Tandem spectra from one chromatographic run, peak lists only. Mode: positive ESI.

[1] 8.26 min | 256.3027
MZ | Intensity
---: | ---:
74.9359 | 76
86.0266 | 59
88.0927 | 64
115.9662 | 59
118.9782 | 64
124.0483 | 61
130.1637 | 58
143.9764 | 64
144.1774 | 308
160.9793 | 60
179.1708 | 66
181.0970 | 70
186.2265 | 86
186.9781 | 72
219.1832 | 61
228.8999 | 60
254.2994 | 75
256.3033 | 1000

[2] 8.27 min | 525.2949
MZ | Intensity
---: | ---:
93.0735 | 185
123.0805 | 96
180.1059 | 90
181.9540 | 90
185.9467 | 88
202.1302 | 96
219.0890 | 90
245.1102 | 86
282.9469 | 90
301.1698 | 88
320.8437 | 93
363.0125 | 98
381.2404 | 86
384.9832 | 96
465.0244 | 86
523.3248 | 188
523.3906 | 93
525.2915 | 1000

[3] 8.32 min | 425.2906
MZ | Intensity
---: | ---:
127.1157 | 51
130.0776 | 44
155.0825 | 45
158.0147 | 49
174.9864 | 52
177.0540 | 44
190.0240 | 45
199.0057 | 46
199.1459 | 50
208.1058 | 50
255.1561 | 47
271.1068 | 44
287.0647 | 44
317.1659 | 45
324.3300 | 100
325.3190 | 47
383.2110 | 45
425.2918 | 1000

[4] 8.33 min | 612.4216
MZ | Intensity
---: | ---:
117.0956 | 172
125.0978 | 133
157.1214 | 107
178.1030 | 92
184.8885 | 102
215.1585 | 95
234.1780 | 100
271.3131 | 136
304.0088 | 89
313.2057 | 139
389.2536 | 117
390.2608 | 111
447.2906 | 167
505.3456 | 149
512.1562 | 94
563.3833 | 196
609.3384 | 133
612.4187 | 1000

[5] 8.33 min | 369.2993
MZ | Intensity
---: | ---:
93.0774 | 152
106.0706 | 122
107.0905 | 118
131.0020 | 115
133.1103 | 118
147.1186 | 154
151.0876 | 187
156.0792 | 125
161.1438 | 164
177.0910 | 122
178.0605 | 140
180.9741 | 115
188.1243 | 124
200.2402 | 297
208.9900 | 115
231.0614 | 156
278.2921 | 141
369.3014 | 1000

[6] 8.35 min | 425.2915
MZ | Intensity
---: | ---:
106.0911 | 37
107.0700 | 40
115.9622 | 47
126.9858 | 35
159.0037 | 39
161.1333 | 38
172.1451 | 40
187.9063 | 36
201.0269 | 35
203.0204 | 62
253.8129 | 39
255.9328 | 36
269.1075 | 36
270.3383 | 35
313.2099 | 51
324.3273 | 61
337.2013 | 40
425.2931 | 1000

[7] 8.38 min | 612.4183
MZ | Intensity
---: | ---:
117.0901 | 167
130.1615 | 137
149.0624 | 146
150.0664 | 133
154.0544 | 139
226.1027 | 161
257.0788 | 154
279.0751 | 137
285.0239 | 141
302.2195 | 137
389.2500 | 313
392.3350 | 159
414.8553 | 154
447.2878 | 230
505.3297 | 211
605.6609 | 143
610.3487 | 150
612.4114 | 1000

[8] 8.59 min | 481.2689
MZ | Intensity
---: | ---:
85.1036 | 73
95.0825 | 78
130.1616 | 76
135.1269 | 75
145.1136 | 75
163.0541 | 76
173.0983 | 95
236.7890 | 82
259.2090 | 75
273.9321 | 108
283.0206 | 90
283.2672 | 80
316.0622 | 76
369.1664 | 87
402.2518 | 82
407.8299 | 111
479.2669 | 98
481.2651 | 1000

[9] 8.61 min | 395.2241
MZ | Intensity
---: | ---:
126.9699 | 443
131.0012 | 653
145.0189 | 338
153.0234 | 350
156.9827 | 407
157.0164 | 291
158.9985 | 700
170.9964 | 671
173.0129 | 685
174.9918 | 1000
184.9891 | 542
185.0107 | 421
187.0270 | 329
189.0096 | 938
199.0286 | 307
313.1695 | 400
349.2007 | 405
393.2137 | 712

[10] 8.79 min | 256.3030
MZ | Intensity
---: | ---:
76.9156 | 39
93.0735 | 39
96.0853 | 39
103.0583 | 43
117.9700 | 46
127.9777 | 48
136.1222 | 49
141.9771 | 38
142.9808 | 41
144.1767 | 324
145.1770 | 70
152.9952 | 43
167.1123 | 39
174.1249 | 46
186.2250 | 46
209.8758 | 43
230.8891 | 40
256.3026 | 1000

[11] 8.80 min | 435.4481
MZ | Intensity
---: | ---:
175.0152 | 47
186.2242 | 47
196.0748 | 44
200.2396 | 1000
201.0349 | 47
201.2445 | 160
270.3177 | 213

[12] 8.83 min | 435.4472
MZ | Intensity
---: | ---:
81.0741 | 42
98.9851 | 40
116.1451 | 42
125.9931 | 42
141.1352 | 49
200.2394 | 1000
201.2419 | 206
206.8544 | 40
229.0864 | 49
270.3205 | 260
354.7807 | 41
389.3016 | 56
391.3078 | 43

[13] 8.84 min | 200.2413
MZ | Intensity
---: | ---:
114.1289 | 25
116.1445 | 217
117.1472 | 24
200.2394 | 1000

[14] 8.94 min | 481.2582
MZ | Intensity
---: | ---:
101.0691 | 94
142.9817 | 96
160.9474 | 136
161.0786 | 122
166.9872 | 100
187.1230 | 153
200.2424 | 174
211.1455 | 94
226.1392 | 94
270.3189 | 125
282.1221 | 117
287.0716 | 103
361.0535 | 105
365.0302 | 96
388.0901 | 99
479.2496 | 137
479.3306 | 131
481.2610 | 1000

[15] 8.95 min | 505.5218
MZ | Intensity
---: | ---:
124.0229 | 44
131.0121 | 46
149.0683 | 46
200.2407 | 182
235.1806 | 48
243.1452 | 45
270.3162 | 1000
271.3182 | 292
272.3288 | 65
294.9933 | 43
299.0046 | 48
303.8499 | 43
375.2372 | 44
393.0087 | 41
433.2082 | 41
451.2287 | 43
461.3070 | 72
503.3182 | 87

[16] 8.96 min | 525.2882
MZ | Intensity
---: | ---:
124.9966 | 86
131.9831 | 95
155.1899 | 80
163.1541 | 86
184.8867 | 82
217.0177 | 76
285.9583 | 86
341.0341 | 87
344.1836 | 83
347.0216 | 76
368.6703 | 86
375.2103 | 88
441.8203 | 107
496.8263 | 130
498.8247 | 79
523.3197 | 80
523.3829 | 80
525.2863 | 1000

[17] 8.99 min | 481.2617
MZ | Intensity
---: | ---:
73.0306 | 134
123.0552 | 132
124.1226 | 99
165.0845 | 117
175.1163 | 114
183.0804 | 101
189.0043 | 214
200.2452 | 109
211.8976 | 106
242.2831 | 101
244.2407 | 129
249.0230 | 101
315.1942 | 111
389.8000 | 122
406.7136 | 114
479.2916 | 159
479.3367 | 109
481.2655 | 1000

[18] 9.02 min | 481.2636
MZ | Intensity
---: | ---:
149.9482 | 108
189.1300 | 85
195.0086 | 91
200.2394 | 87
211.0217 | 87
222.9613 | 102
237.1265 | 111
243.2876 | 159
244.2366 | 167
326.9259 | 82
343.2195 | 85
354.0031 | 82
386.0728 | 95
422.3630 | 102
433.1960 | 98
461.4166 | 137
479.2808 | 115
481.2621 | 1000

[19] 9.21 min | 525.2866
MZ | Intensity
---: | ---:
133.0928 | 130
135.0884 | 152
190.0821 | 115
200.2396 | 137
220.1324 | 124
224.9599 | 130
229.0990 | 156
271.3297 | 143
284.0819 | 150
287.2579 | 184
310.9309 | 135
327.2131 | 126
328.8112 | 111
358.0982 | 117
422.4889 | 119
477.8174 | 109
523.4605 | 111
525.2845 | 1000

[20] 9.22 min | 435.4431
MZ | Intensity
---: | ---:
200.2384 | 1000
201.2421 | 171
270.3181 | 253

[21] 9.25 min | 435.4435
MZ | Intensity
---: | ---:
200.2385 | 1000
201.2425 | 189
270.3155 | 243
271.3188 | 61

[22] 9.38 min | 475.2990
MZ | Intensity
---: | ---:
89.0648 | 75
130.1607 | 100
133.0852 | 101
187.1018 | 77
200.2379 | 1000
201.2402 | 145
242.2836 | 161
243.2902 | 100
251.0473 | 515
252.0532 | 100
305.1789 | 76
307.1104 | 604
308.1133 | 140
363.1677 | 421
364.1758 | 162
419.2366 | 79
429.2874 | 72
473.3114 | 324

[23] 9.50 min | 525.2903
MZ | Intensity
---: | ---:
85.0993 | 74
131.1672 | 72
141.1650 | 68
163.9834 | 72
200.2419 | 88
255.0541 | 72
258.9034 | 68
278.9139 | 76
332.0973 | 75
356.2253 | 69
359.2932 | 69
390.7198 | 78
401.7948 | 72
441.8139 | 67
441.8436 | 96
443.1162 | 75
500.0078 | 77
525.2877 | 1000

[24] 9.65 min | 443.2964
MZ | Intensity
---: | ---:
119.0854 | 95
127.0650 | 103
130.1624 | 130
136.1278 | 97
148.9783 | 102
163.0702 | 102
172.9761 | 103
200.2357 | 363
201.2427 | 100
225.2254 | 100
244.2372 | 102
260.0902 | 120
294.1741 | 97
305.8138 | 113
355.7925 | 108
427.3362 | 105
441.3629 | 125
443.2957 | 1000

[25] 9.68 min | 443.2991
MZ | Intensity
---: | ---:
89.0536 | 64
90.9829 | 75
145.0934 | 62
164.9493 | 71
167.0622 | 73
178.9993 | 70
184.8978 | 83
197.0683 | 64
200.0570 | 66
200.2388 | 88
239.9204 | 65
264.8215 | 73
287.1128 | 65
295.2635 | 64
326.0822 | 67
350.0168 | 76
441.2765 | 73
443.3004 | 1000

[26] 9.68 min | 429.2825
MZ | Intensity
---: | ---:
95.0934 | 77
117.9756 | 104
135.0819 | 73
149.0442 | 90
171.0396 | 77
177.0952 | 78
200.2388 | 85
201.2436 | 74
208.1414 | 75
211.0306 | 99
213.0916 | 79
217.1235 | 78
236.9371 | 78
274.7859 | 75
328.8159 | 73
413.1452 | 96
414.1600 | 81
429.2821 | 1000

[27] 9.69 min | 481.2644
MZ | Intensity
---: | ---:
83.0833 | 90
146.9116 | 71
162.9108 | 87
177.0685 | 77
188.0166 | 71
197.1242 | 79
200.2401 | 174
209.0660 | 71
222.1403 | 73
239.9760 | 72
242.2867 | 185
268.3169 | 72
270.3242 | 74
271.0818 | 82
319.2093 | 74
343.2336 | 80
437.3521 | 72
481.2621 | 1000

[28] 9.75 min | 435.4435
MZ | Intensity
---: | ---:
200.2383 | 1000
201.2421 | 145
270.3152 | 236
271.3187 | 43

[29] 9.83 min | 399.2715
MZ | Intensity
---: | ---:
111.1195 | 138
160.9881 | 150
191.0100 | 119
201.2422 | 104
233.1319 | 106
241.0546 | 121
251.0851 | 114
275.0923 | 104
280.2428 | 106
287.0688 | 176
296.2994 | 114
315.1802 | 148
329.2339 | 110
331.9228 | 114
354.3715 | 119
376.6713 | 112
394.8199 | 144
399.2703 | 1000

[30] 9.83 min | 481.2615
MZ | Intensity
---: | ---:
102.1292 | 86
180.8763 | 78
187.2295 | 97
199.0011 | 78
202.2360 | 78
225.1483 | 74
242.2844 | 209
243.2888 | 171
244.2377 | 76
270.1169 | 92
270.3226 | 85
300.0404 | 90
321.2471 | 89
329.0464 | 83
418.2148 | 99
427.1029 | 78
479.2549 | 116
481.2632 | 1000

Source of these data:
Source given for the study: environmental samples
Instrument: maXis
Preparation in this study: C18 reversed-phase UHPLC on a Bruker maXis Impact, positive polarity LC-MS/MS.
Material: bacterial isolate
Setting: cave
Data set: Cave Bacteria Metabolic Profiling
Repository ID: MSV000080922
